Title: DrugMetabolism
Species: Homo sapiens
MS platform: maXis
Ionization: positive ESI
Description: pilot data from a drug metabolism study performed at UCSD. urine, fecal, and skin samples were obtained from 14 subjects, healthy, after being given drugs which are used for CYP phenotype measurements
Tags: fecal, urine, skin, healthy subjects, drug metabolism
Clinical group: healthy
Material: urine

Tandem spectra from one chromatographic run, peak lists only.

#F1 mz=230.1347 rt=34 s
80.962 (3) 86.053 (4) 128.062 (3) 139.048 (4)
139.072 (4) 144.103 (4) 150.043 (3) 151.052 (3)
171.062 (13) 176.080 (3) 176.970 (3) 197.048 (4)
213.076 (3) 230.138 (100)

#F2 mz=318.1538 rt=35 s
129.051 (9) 141.060 (11) 142.046 (8) 149.056 (13)
150.056 (9) 151.067 (7) 199.096 (7) 207.061 (6)
213.071 (11) 227.080 (7) 241.065 (10) 270.916 (13)
284.981 (6) 318.150 (100)

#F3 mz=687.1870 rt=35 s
188.995 (4) 189.036 (100) 189.119 (4) 190.042 (7)
207.043 (15) 208.048 (3) 355.090 (56) 356.086 (9)
358.911 (3) 382.800 (4) 474.894 (3) 627.597 (3)

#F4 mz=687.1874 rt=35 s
189.036 (100) 190.043 (9) 192.893 (3) 207.046 (17)
256.122 (4) 259.070 (4) 291.072 (4) 350.875 (3)
355.090 (47) 356.089 (8) 405.134 (4) 496.065 (3)

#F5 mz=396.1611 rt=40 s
109.063 (11) 114.063 (41) 151.059 (100) 152.049 (7)
152.068 (7) 173.052 (8) 206.043 (12) 211.072 (7)
220.111 (9) 266.938 (7) 283.103 (18) 284.111 (11)
297.097 (6) 396.165 (10)

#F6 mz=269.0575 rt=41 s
111.080 (7) 117.049 (6) 117.087 (6) 120.073 (4)
152.011 (5) 152.066 (11) 162.052 (4) 180.008 (100)
181.010 (7) 192.145 (4) 211.943 (7) 221.092 (6)
223.058 (7) 269.060 (26)

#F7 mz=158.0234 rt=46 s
98.973 (6) 100.069 (4) 106.987 (9) 115.017 (6)
128.947 (5) 140.066 (21) 140.983 (4) 141.068 (4)
146.959 (5) 158.024 (100)

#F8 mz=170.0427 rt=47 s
94.025 (11) 95.008 (56) 96.010 (5) 100.070 (5)
112.982 (5) 123.051 (6) 124.036 (100) 125.037 (9)
135.036 (6) 138.999 (6) 152.030 (43) 153.035 (7)
168.058 (6) 170.042 (96)

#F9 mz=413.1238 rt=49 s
123.040 (7) 130.045 (6) 136.057 (100) 137.061 (8)
162.017 (9) 172.035 (10) 173.025 (6) 218.047 (9)
220.893 (7) 228.012 (6) 242.048 (6) 260.056 (11)
341.250 (9) 413.128 (53)

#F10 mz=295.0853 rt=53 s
122.071 (5) 123.076 (36) 124.079 (7) 128.054 (6)
159.061 (6) 166.999 (9) 167.099 (7) 251.087 (6)
252.901 (8) 270.930 (5) 277.197 (7) 278.990 (5)
293.182 (7) 295.085 (100)

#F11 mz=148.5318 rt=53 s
87.038 (40) 89.054 (56) 105.027 (100) 106.032 (62)
107.082 (60) 113.956 (51) 116.965 (36) 134.018 (53)
144.042 (71)

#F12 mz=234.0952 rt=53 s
107.043 (4) 116.031 (4) 117.044 (4) 170.080 (22)
171.085 (6) 175.082 (5) 193.925 (4) 198.073 (100)
199.083 (5) 209.939 (5) 210.964 (4) 211.943 (6)
213.005 (5) 216.086 (40)

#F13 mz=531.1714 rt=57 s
193.073 (8) 238.035 (5) 254.995 (4) 260.049 (7)
277.077 (100) 278.082 (12) 282.990 (4) 291.040 (4)
307.930 (6) 337.102 (11) 376.849 (5) 391.291 (5)
409.020 (4) 468.848 (5)

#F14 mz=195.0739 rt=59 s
120.039 (100) 121.024 (23) 195.074 (16)

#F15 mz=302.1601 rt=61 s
85.019 (7) 121.096 (6) 148.003 (5) 197.080 (16)
215.024 (7) 215.139 (5) 226.079 (6) 239.131 (5)
243.073 (6) 260.882 (8) 275.024 (8) 302.163 (100)

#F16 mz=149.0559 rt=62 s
105.007 (3) 105.027 (13) 120.079 (4) 121.023 (5)
149.056 (100)

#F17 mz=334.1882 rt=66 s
105.027 (6) 136.060 (3) 149.057 (100) 150.061 (21)
235.077 (3) 243.137 (3) 272.232 (3) 332.165 (4)
334.184 (25)

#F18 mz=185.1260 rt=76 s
125.102 (19) 126.087 (72) 141.954 (2) 143.113 (17)
144.115 (3) 185.125 (100)

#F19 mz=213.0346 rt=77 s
98.979 (5) 125.981 (8) 141.013 (4) 153.006 (5)
155.068 (3) 167.065 (5) 169.032 (5) 170.952 (3)
172.942 (5) 185.923 (4) 195.094 (4) 195.120 (4)
213.036 (100)

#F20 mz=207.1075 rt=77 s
91.033 (5) 101.019 (5) 112.047 (5) 131.012 (7)
145.038 (5) 146.049 (4) 162.983 (5) 173.013 (5)
173.043 (11) 178.993 (6) 191.051 (8) 207.109 (100)

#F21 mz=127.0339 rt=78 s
84.945 (5) 99.037 (13) 102.965 (11) 127.034 (100)

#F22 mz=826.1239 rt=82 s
188.085 (13) 189.073 (8) 205.094 (50) 206.100 (6)
249.060 (5) 291.942 (6) 348.064 (6) 426.799 (7)
556.851 (5) 566.946 (5) 622.028 (100) 623.034 (8)
623.093 (7) 624.040 (5)

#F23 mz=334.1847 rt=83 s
105.030 (7) 149.027 (11) 149.056 (100) 150.065 (12)
173.081 (4) 182.079 (5) 192.878 (4) 195.041 (4)
205.218 (5) 206.019 (4) 211.101 (4) 238.068 (4)
239.095 (7) 334.187 (53)

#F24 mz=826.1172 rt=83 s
151.085 (8) 188.070 (33) 191.079 (6) 205.069 (5)
205.096 (20) 206.100 (6) 393.928 (5) 442.780 (5)
540.009 (10) 622.033 (100) 623.033 (20) 624.037 (13)
644.010 (6) 688.965 (5)

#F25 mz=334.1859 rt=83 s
105.030 (4) 118.084 (5) 144.100 (5) 145.046 (4)
149.056 (100) 150.058 (6) 162.020 (5) 247.885 (5)
269.974 (6) 287.992 (9) 303.850 (4) 305.996 (26)
332.033 (4) 334.183 (84)

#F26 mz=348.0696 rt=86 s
132.037 (9) 143.078 (5) 151.086 (5) 172.032 (92)
173.039 (11) 173.071 (5) 179.965 (8) 190.044 (6)
200.910 (5) 263.014 (6) 266.914 (7) 269.976 (5)
287.994 (8) 348.073 (100)

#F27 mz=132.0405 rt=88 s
104.002 (3) 104.046 (5) 113.958 (3) 122.017 (4)
132.040 (100)

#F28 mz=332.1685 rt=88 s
149.028 (5) 149.057 (100) 150.061 (11) 242.027 (4)
269.983 (4) 287.980 (6) 305.990 (5) 332.166 (11)

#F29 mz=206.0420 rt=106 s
105.028 (7) 116.992 (20) 132.043 (9) 143.058 (6)
144.986 (14) 171.057 (7) 178.051 (21) 182.911 (6)
188.030 (17) 197.008 (9) 206.045 (100)

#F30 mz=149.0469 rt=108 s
103.015 (52) 105.027 (100) 132.000 (75)
